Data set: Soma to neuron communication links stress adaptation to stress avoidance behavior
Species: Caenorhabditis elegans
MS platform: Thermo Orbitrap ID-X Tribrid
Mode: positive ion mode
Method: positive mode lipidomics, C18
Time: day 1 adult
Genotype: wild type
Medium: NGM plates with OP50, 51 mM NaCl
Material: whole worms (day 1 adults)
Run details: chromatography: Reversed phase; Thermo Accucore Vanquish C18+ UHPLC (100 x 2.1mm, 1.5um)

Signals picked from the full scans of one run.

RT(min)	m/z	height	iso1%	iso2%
2.85	530.322	1.4e6	30	-
2.85	568.337	3.1e5	31	-
2.88	786.503	4.2e5	45	25
2.88	380.337	2.1e5	-	-
2.90	400.342	1.4e6	21	-
2.90	309.279	5.1e5	-	-
2.90	272.258	4.8e5	-	-
2.90	302.196	3.5e5	-	-
2.90	424.363	2.8e5	-	-
2.90	388.233	2.3e5	-	-
2.90	570.825	2.3e5	-	-
2.90	363.310	2.1e5	-	-
2.90	506.296	2.1e5	-	-
2.90	327.337	1.8e5	-	-
2.90	534.327	1.6e5	-	-
2.93	708.424	3.5e5	44	-
2.93	660.387	2.1e5	43	-
2.95	322.274	9.8e5	17	-
2.95	402.358	8.1e5	29	-
2.95	322.186	2.9e5	-	-
2.95	694.429	1.7e5	-	-
2.98	636.387	4.0e5	38	-
2.98	431.315	2.4e5	-	-
2.98	732.423	2.0e5	-	-
2.98	492.308	1.6e5	-	-
3.00	574.319	1.9e6	38	7
3.00	615.346	6.4e5	39	-
3.00	644.394	3.3e5	51	-
3.00	492.325	3.0e5	-	-
3.00	494.324	2.9e5	-	-
3.00	423.220	2.8e5	-	-
3.00	579.275	2.7e5	-	-
3.00	488.275	2.1e5	-	-
3.03	602.351	1.8e6	39	-
3.03	746.439	6.1e5	36	-
3.03	606.376	6.0e5	43	-
3.03	319.284	3.3e5	-	-
3.03	534.354	2.6e5	-	-
3.03	732.445	1.7e5	-	-
3.03	275.258	1.6e5	-	-
3.05	668.452	6.9e5	-	-
3.05	557.293	4.1e5	37	-
3.05	353.352	2.7e5	-	-
3.05	469.306	2.6e5	54	-
3.05	632.392	2.5e5	-	-
3.08	494.286	2.7e5	-	-
3.11	389.254	2.5e5	77	-
3.11	370.368	2.4e5	-	-
3.11	787.526	1.8e5	109	-
3.13	1165.747	1.1e6	76	22
3.13	525.353	2.2e5	88	-
3.13	670.408	2.1e5	-	-
3.13	518.322	1.8e5	-	-
3.16	702.953	7.1e5	70	-
3.16	676.418	4.0e5	45	-
3.16	646.408	3.9e5	39	-
3.16	468.971	2.6e5	-	-
3.16	295.115	1.7e5	-	-
3.16	270.279	1.6e5	-	-
3.18	298.274	1.4e6	18	-
3.18	482.405	5.8e5	29	-
3.18	755.469	2.7e5	-	-
3.18	748.455	2.1e5	72	-
3.18	320.256	1.7e5	-	-
3.21	502.290	1.1e6	28	-
3.21	959.610	7.3e5	49	-
3.21	490.301	2.0e5	-	-
3.21	556.442	1.8e5	-	-
3.23	339.289	1.7e6	26	-
3.23	684.423	6.7e5	40	-
3.23	1001.656	4.4e5	52	-
3.23	908.528	2.0e5	-	-
3.23	443.334	1.9e5	-	-
3.23	410.410	1.7e5	-	-
3.26	996.600	2.0e6	60	21
3.26	896.463	7.4e5	38	-
3.26	1008.700	5.0e5	67	-
3.26	608.392	3.4e5	32	-
3.26	522.329	3.0e5	-	-
3.26	580.408	2.6e5	-	-
3.28	1050.747	9.4e5	59	-
3.28	438.379	6.1e5	-	-
3.28	1057.791	5.8e5	55	-
3.28	394.352	4.8e5	-	-
3.28	587.452	3.9e5	-	-
3.28	1043.703	2.7e5	-	-
3.28	476.275	2.0e5	-	-
3.31	316.321	3.9e5	-	-
3.31	708.444	3.2e5	42	-
3.31	758.460	3.0e5	56	-
3.31	550.375	1.8e5	-	-
3.31	396.395	1.8e5	-	-
3.33	786.503	4.3e5	42	32
3.33	377.326	2.8e5	-	-
3.33	696.423	1.6e5	-	-
3.36	648.386	3.2e5	-	-
3.36	624.387	2.8e5	-	-
3.36	286.274	2.5e5	-	-
3.38	452.373	2.2e5	-	-
3.41	508.339	6.2e5	-	-
3.41	289.274	3.4e5	-	-
3.41	348.202	3.3e5	-	-
3.41	710.439	3.3e5	-	-
3.41	393.336	2.6e5	-	-
3.41	350.326	2.5e5	-	-
3.44	502.290	5.7e5	-	-
3.44	702.433	4.7e5	40	-
3.44	385.222	1.7e5	-	-
3.46	439.303	1.5e6	23	-
3.46	357.300	1.2e6	23	-
3.46	378.212	1.2e6	-	-
3.46	658.407	4.3e5	43	-
3.46	434.347	4.1e5	-	-
3.46	367.284	3.3e5	-	-
3.46	816.481	2.7e5	-	-
3.46	310.274	2.6e5	-	-
3.46	486.345	2.5e5	-	-
3.46	530.285	2.4e5	-	-
3.46	265.252	1.9e5	-	-
3.46	327.289	1.8e5	-	-
3.46	323.294	1.7e5	-	-
3.46	460.363	1.6e5	-	-
3.49	417.321	1.2e6	25	-
3.49	506.323	1.2e6	31	-
3.49	462.379	1.1e6	21	-
3.49	617.356	9.0e5	43	30
3.49	333.300	5.4e5	-	-
3.49	324.290	5.1e5	-	-
3.49	934.528	2.8e5	65	-
3.49	425.775	2.4e5	-	-
3.49	404.228	2.4e5	-	-
3.49	475.374	2.1e5	-	-
3.49	585.333	1.8e5	-	-
3.51	548.371	1.6e6	27	-
3.51	532.338	4.5e5	-	-
3.51	716.449	3.0e5	-	-
3.51	746.979	3.0e5	66	-
3.51	924.522	2.8e5	54	-
3.51	647.411	2.6e5	-	-
3.51	563.351	2.5e5	-	-
3.51	918.533	2.5e5	40	-
3.51	772.454	2.1e5	-	-
3.51	848.508	1.8e5	-	-
3.51	711.442	1.8e5	-	-
3.51	636.386	1.8e5	-	-
3.51	397.331	1.8e5	-	-
3.54	576.332	2.0e6	38	-
3.54	548.300	1.7e6	34	-
3.54	672.423	1.6e6	38	-
3.54	589.327	1.1e6	35	-
3.54	618.378	6.3e5	44	-
3.54	415.320	4.8e5	-	-
3.54	439.389	4.7e5	-	-
3.54	397.310	3.7e5	-	-
3.54	926.538	2.0e5	65	-
3.54	910.543	1.7e5	-	-
3.56	352.321	6.0e5	-	-
3.56	786.470	5.2e5	48	-
3.56	796.987	3.9e5	89	-
3.56	288.253	3.3e5	-	-
3.56	658.510	2.7e5	-	-
3.56	337.274	2.7e5	-	-
3.56	335.294	2.0e5	-	-
3.59	662.403	1.5e6	41	-
3.59	648.423	9.5e5	42	-
3.59	646.407	5.3e5	-	-
3.59	650.402	5.0e5	36	-
3.59	884.528	3.2e5	68	-
3.59	614.484	3.1e5	-	-
3.59	381.336	2.4e5	-	-
3.59	314.269	2.2e5	-	-
3.59	458.384	1.8e5	-	-
3.59	446.347	1.8e5	-	-
3.61	664.419	6.1e5	43	-
3.61	894.548	5.4e5	50	-
3.61	893.536	4.6e5	-	-
3.61	490.290	4.5e5	-	-
3.61	712.414	4.2e5	74	-
3.61	608.392	3.8e5	51	-
3.61	528.462	3.3e5	-	-
3.61	888.523	2.9e5	43	-
3.61	426.394	2.4e5	-	-
3.61	748.476	2.1e5	-	-
3.61	407.352	2.0e5	-	-
3.61	872.528	1.7e5	-	-
3.61	337.310	1.6e5	-	-
3.64	447.310	1.4e6	26	-
3.64	724.455	4.2e5	-	-
3.64	570.457	4.1e5	33	-
3.64	604.361	3.8e5	30	-
3.64	900.522	2.6e5	54	-
3.64	450.297	2.5e5	-	-
3.64	379.321	1.8e5	-	-
3.64	600.468	1.7e5	-	-
3.66	809.539	1.5e6	87	-
3.66	483.646	1.0e6	88	-
3.66	540.029	8.5e5	87	-
3.66	868.533	7.9e5	54	-
3.66	844.541	7.2e5	92	-
3.66	311.294	5.1e5	24	-
